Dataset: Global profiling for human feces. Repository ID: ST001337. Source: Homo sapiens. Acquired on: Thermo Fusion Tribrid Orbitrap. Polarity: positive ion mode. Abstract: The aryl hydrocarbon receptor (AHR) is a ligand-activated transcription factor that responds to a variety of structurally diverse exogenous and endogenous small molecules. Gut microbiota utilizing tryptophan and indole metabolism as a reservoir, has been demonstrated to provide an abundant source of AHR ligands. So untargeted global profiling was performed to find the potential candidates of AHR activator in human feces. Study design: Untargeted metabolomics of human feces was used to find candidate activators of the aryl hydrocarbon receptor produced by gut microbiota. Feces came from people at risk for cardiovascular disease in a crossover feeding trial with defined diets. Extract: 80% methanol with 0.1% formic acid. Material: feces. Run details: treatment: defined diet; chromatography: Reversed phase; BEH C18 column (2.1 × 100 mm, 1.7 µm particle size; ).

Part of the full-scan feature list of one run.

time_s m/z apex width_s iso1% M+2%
420 133.052 1.4e5 9 - -
420 354.202 1.2e5 8 - -
420 460.306 8.7e4 10 - -
421 368.720 4.1e5 5 40 -
421 360.207 3.6e5 6 58 -
421 496.304 2.2e5 11 39 -
421 377.233 1.6e5 6 - -
423 486.260 1.5e5 7 - -
423 335.196 1.2e5 34 - -
423 308.149 1.1e5 7 - -
423 349.248 9.2e4 6 - -
423 285.123 8.4e4 11 - -
424 304.118 1.2e6 6 17 -
424 321.144 3.4e5 6 13 -
424 301.118 1.2e5 8 - -
425 429.767 1.3e6 5 41 -
425 438.280 8.7e5 5 34 -
425 421.254 8.7e5 5 37 -
425 193.122 7.9e5 6 - -
425 147.117 7.8e5 6 - -
425 165.127 6.1e5 6 - -
425 301.107 4.0e5 6 - -
425 343.165 3.8e5 7 18 -
425 175.112 3.6e5 6 - -
425 343.118 3.5e5 6 - -
425 269.136 3.0e5 5 - -
425 325.107 2.8e5 5 - -
425 378.155 2.0e5 5 - -
425 344.149 1.6e5 5 - -
425 267.122 1.3e5 8 - -
425 157.101 1.0e5 7 - -
425 178.280 1.0e5 92 - -
425 221.117 9.2e4 9 - -
425 355.217 7.1e4 5 - -
426 315.086 1.4e5 8 - -
426 123.117 1.4e5 7 - -
426 232.097 9.8e4 8 - -
427 362.222 1.1e6 5 34 -
427 307.165 3.2e5 11 - -
427 501.291 2.6e5 10 50 -
